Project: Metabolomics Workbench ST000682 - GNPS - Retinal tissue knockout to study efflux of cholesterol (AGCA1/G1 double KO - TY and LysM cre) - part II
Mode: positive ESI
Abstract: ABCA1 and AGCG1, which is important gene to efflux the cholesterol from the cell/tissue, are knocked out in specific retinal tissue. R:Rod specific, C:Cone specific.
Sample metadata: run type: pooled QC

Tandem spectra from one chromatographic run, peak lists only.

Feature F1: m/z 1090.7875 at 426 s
strong (>30%): 862.6288 1090.7833
medium (5-30%): 184.0729 762.6025 834.5997 890.6651
weak (<5%): 820.6474

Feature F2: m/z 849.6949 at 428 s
strong (>30%): 798.5425
medium (5-30%): 657.5244 755.4952 762.5990 791.6254
weak (<5%): 184.0738 788.6232

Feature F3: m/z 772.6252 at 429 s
strong (>30%): 574.5159 631.5577
medium (5-30%): 184.0737 629.5480 630.5538 754.6184

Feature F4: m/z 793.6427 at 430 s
strong (>30%): 631.5538 652.5383 772.5976
medium (5-30%): 184.0719 185.0759 186.0766 574.5174 630.5557 651.5350
weak (<5%): 629.5516 754.6195

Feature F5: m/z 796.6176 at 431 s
strong (>30%): 652.5389 655.5591 793.6273 796.6097
medium (5-30%): 184.0726 772.5997 788.6146 793.5452
weak (<5%): 599.5057 651.5355

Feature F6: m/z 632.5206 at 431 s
strong (>30%): 264.2680 534.5228
medium (5-30%): 252.2666 282.2799 313.2729 516.5110 552.5349

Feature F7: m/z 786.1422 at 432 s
strong (>30%): 637.5568 778.5748
medium (5-30%): 184.0728 387.2896
weak (<5%): 392.2930

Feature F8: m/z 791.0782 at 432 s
strong (>30%): 184.0727 637.5566 778.5755 786.6516
medium (5-30%): 185.0760 186.0775 785.6562
weak (<5%): 125.0001 387.2888

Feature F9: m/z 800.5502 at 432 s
strong (>30%): 653.5457 790.6251 791.6254 794.5806 800.5583
medium (5-30%): 184.0725 757.5172 789.6187
weak (<5%): 637.5482 788.6233

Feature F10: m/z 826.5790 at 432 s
strong (>30%): 653.5468 790.6199 791.6232 800.5552 826.5754
medium (5-30%): 184.0734 757.5102 788.6177 789.6223 794.5717 794.6132 810.5936 811.6008 812.6027

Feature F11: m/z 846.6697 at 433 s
strong (>30%): 788.6162 838.6343
medium (5-30%): 184.0733 846.6702

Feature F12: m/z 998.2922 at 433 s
strong (>30%): 788.6172
medium (5-30%): 184.0726 371.1016 838.6306 846.6676 998.2907
weak (<5%): 355.0693 429.0872 445.1197

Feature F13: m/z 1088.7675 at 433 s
strong (>30%): 1088.7705
medium (5-30%): 184.0725 788.6169 998.2885
weak (<5%): 299.0621 355.0694 359.0255 371.1028 429.0904 445.1167 503.1072 838.6312 846.6682 963.2502

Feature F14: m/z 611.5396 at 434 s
strong (>30%): 223.0526 271.2065 279.1156 605.3179
medium (5-30%): 215.1433 241.0633 297.1264 305.0381 335.1764 343.0866 361.0981 417.1630 493.1909 611.5436

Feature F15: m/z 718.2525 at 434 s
strong (>30%): 184.0727 279.1138 605.3167 611.5459
medium (5-30%): 223.0534 271.2076 297.1230 307.3004 335.1734 343.0815 361.0984 417.1731 549.2504 577.5187

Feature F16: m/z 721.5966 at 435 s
strong (>30%): 580.5375
medium (5-30%): 579.5352

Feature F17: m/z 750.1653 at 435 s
strong (>30%): 580.5394
medium (5-30%): 579.5349 721.5588

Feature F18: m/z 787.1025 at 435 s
strong (>30%): 361.2748 392.2937 752.5608
medium (5-30%): 184.0726 294.3166 307.2996 611.5404 734.5480
weak (<5%): 203.1795 269.2253 466.3296 484.2850

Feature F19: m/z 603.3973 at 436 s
strong (>30%): 143.0163 301.1403 329.2121 515.4146
medium (5-30%): 161.0246 347.2237 532.4407

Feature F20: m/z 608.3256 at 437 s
strong (>30%): 608.3250
medium (5-30%): 279.1145 280.1185 281.1207 336.1803 337.1831
weak (<5%): 223.0515 224.0547 225.0600 272.2087 273.2122 282.1221 335.1765 338.1876

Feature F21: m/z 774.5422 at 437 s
strong (>30%): 184.0733 761.5965 774.5430
medium (5-30%): 608.3238 742.5305
weak (<5%): 185.0757 731.4982

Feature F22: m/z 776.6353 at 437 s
strong (>30%): 184.0732 385.2745 761.5960 774.5461 774.6484
medium (5-30%): 392.2929 605.5526 633.5272 635.5388 731.4964 733.5147 742.5364
weak (<5%): 508.2804 608.3253

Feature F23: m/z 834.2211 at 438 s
strong (>30%): 184.0733 814.6351
medium (5-30%): 371.1019 834.2209
weak (<5%): 355.0710 445.1208

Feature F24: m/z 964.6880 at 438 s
strong (>30%): 864.6495 964.6813
medium (5-30%): 184.0730 862.6348
weak (<5%): 834.6011

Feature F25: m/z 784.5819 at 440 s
strong (>30%): 613.5550 629.5511 754.5759 770.5670 784.5828
medium (5-30%): 219.1732 341.3037 605.5516 725.5106
weak (<5%): 184.0729 601.5154 727.5053

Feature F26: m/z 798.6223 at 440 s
strong (>30%): 655.5670 657.5717
medium (5-30%): 656.5678 796.5880

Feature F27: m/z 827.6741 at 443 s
strong (>30%): 679.5666 820.5879
medium (5-30%): 644.5942 762.6033 768.5917
weak (<5%): 780.5817

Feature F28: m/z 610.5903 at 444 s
strong (>30%): 588.5351 605.3171
medium (5-30%): 223.0510 271.2047 279.1144 335.1775 610.5938

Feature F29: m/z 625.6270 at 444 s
strong (>30%): 59.0628 588.5317 605.3170
medium (5-30%): 60.0639 264.2697 279.1144 335.1802 548.5416 549.5455 566.5572 610.5902
weak (<5%): 567.5559

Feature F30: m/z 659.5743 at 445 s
strong (>30%): 313.2744 314.2780 624.5101 625.6102 642.5194
medium (5-30%): 293.2253 294.2303 311.2383 312.2406 385.2747 386.2778 605.3176

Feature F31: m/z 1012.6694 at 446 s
strong (>30%): 663.4978 699.5645 1012.6782
medium (5-30%): 829.6154 953.6056

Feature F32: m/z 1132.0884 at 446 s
strong (>30%): 1012.6795
medium (5-30%): 663.4957 699.5651 829.6093 953.6045
weak (<5%): 548.5404

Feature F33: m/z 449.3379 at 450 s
strong (>30%): 59.0626 149.0231
medium (5-30%): 167.0332 279.1588 391.2837 449.3399
weak (<5%): 301.1414

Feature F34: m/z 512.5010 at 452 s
strong (>30%): 149.0227 512.5069
medium (5-30%): 150.0254 151.0275 168.0371 169.0394 256.2650 283.2712 302.1406 313.2739 367.2818 384.3324 393.2906 495.4648

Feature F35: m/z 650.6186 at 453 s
strong (>30%): 614.5514 617.5082 650.6207
medium (5-30%): 59.0623 262.2533 313.2740 550.6269 574.5552 592.5652
weak (<5%): 287.2352

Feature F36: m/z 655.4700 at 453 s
strong (>30%): 614.5466 617.5124 650.6188 655.4706
medium (5-30%): 313.2741 550.6302 574.5596 592.5690
weak (<5%): 262.2514 287.2379 599.5067

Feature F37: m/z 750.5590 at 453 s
strong (>30%): 750.5601
medium (5-30%): 88.1125 721.5098
weak (<5%): 748.1670

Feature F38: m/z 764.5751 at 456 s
strong (>30%): 762.6033 764.5773
medium (5-30%): 102.1277 184.0732 579.5319 663.4562 751.5661
weak (<5%): 685.4338

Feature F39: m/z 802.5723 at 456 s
strong (>30%): 184.0729 787.6724 802.5752
medium (5-30%): 759.5284

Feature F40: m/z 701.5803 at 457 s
strong (>30%): 59.0631 701.5790

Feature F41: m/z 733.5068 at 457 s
strong (>30%): 339.2913 730.5782
medium (5-30%): 392.2942 589.5516 592.5753 733.5146

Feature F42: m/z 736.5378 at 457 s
strong (>30%): 339.2901 730.5769
medium (5-30%): 74.0980 392.2926 589.5626 592.5756 733.5152 733.5853
weak (<5%): 184.0728

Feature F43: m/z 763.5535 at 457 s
strong (>30%): 184.0730 730.5746 736.5484
medium (5-30%): 185.0769 339.2898 392.2936 589.5584 592.5777 733.5008 733.5314 733.5893
weak (<5%): 101.1079

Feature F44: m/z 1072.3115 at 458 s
strong (>30%): 848.6502 1072.3114
medium (5-30%): 355.0702 371.1028 429.0888 445.1211 651.5372 776.5895 790.6367 792.5566 812.6163 835.6668 1037.2695
weak (<5%): 503.1083

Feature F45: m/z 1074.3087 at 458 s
strong (>30%): 1072.3154 1074.3108
medium (5-30%): 299.0611 355.0711 371.1027 429.0896 445.1205 503.1056 651.5370 790.6305 835.6636 848.6323 1037.2717 1039.2731

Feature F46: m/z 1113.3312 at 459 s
strong (>30%): 1072.3093 1074.3160 1113.3407
medium (5-30%): 355.0711 371.1032 429.0922 445.1210 848.6484 1039.2699
weak (<5%): 59.0632 357.0688 373.0981 790.6381 835.6624

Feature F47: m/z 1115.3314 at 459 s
strong (>30%): 1072.3131 1074.3099 1113.3354 1115.3445
medium (5-30%): 59.0627 355.0717 1039.2708 1113.7642
weak (<5%): 371.1095 429.0878 445.1245 848.6645

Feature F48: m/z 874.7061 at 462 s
strong (>30%): 641.5875 782.6053 816.6472
medium (5-30%): 184.0726 874.6972

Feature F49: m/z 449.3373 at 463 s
strong (>30%): 59.0627 149.0232
medium (5-30%): 167.0338 279.1622 391.2838 449.3380
weak (<5%): 301.1413

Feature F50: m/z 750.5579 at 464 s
strong (>30%): 665.5142 721.5108 750.5637
medium (5-30%): 88.1125 580.5430 609.5731 636.5590
weak (<5%): 601.5173 608.5703

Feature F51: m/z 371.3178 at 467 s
strong (>30%): 59.0632
medium (5-30%): 129.0561

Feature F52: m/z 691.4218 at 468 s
strong (>30%): 313.2738 551.5032
medium (5-30%): 301.1414 413.2668 586.5391
weak (<5%): 569.5122 691.4153

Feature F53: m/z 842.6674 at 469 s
strong (>30%): 633.5795 806.6456
medium (5-30%): 184.0728 415.3205 579.5340 774.5985 806.5535 842.6654
weak (<5%): 392.2912 551.5034 665.5854

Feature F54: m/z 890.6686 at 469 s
strong (>30%): 806.6381 842.6620 890.6584
medium (5-30%): 184.0723 579.5394 633.5799 774.6053
weak (<5%): 415.3263

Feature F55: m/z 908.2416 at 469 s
strong (>30%): 806.6390 842.6663 890.6654 908.2385
medium (5-30%): 184.0716 355.0673 371.0996 429.0843 445.1199 579.5328 633.5822 774.6010 806.5738
weak (<5%): 299.0581

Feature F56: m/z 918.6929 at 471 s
strong (>30%): 591.4929 810.6077 832.6693 918.6974
medium (5-30%): 184.0736 630.6212 792.6761 810.6993
weak (<5%): 627.5258

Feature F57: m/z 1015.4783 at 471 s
strong (>30%): 591.4978 832.6649 918.7014
medium (5-30%): 184.0738 630.6177 792.6712 810.6089 810.6661
weak (<5%): 264.2709 810.6951 918.8131

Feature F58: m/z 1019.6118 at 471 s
strong (>30%): 184.0725 1016.4792
medium (5-30%): 185.0752 591.4991 810.6082 832.6672 918.7001
weak (<5%): 124.9994 792.6728 1015.7088

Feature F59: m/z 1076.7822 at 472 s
strong (>30%): 1018.7257 1076.7802
medium (5-30%): 1019.7326 1056.6870
weak (<5%): 184.0727

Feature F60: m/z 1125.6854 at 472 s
strong (>30%): 1018.7281
medium (5-30%): 1040.7008 1076.7823 1125.6897
weak (<5%): 184.0728
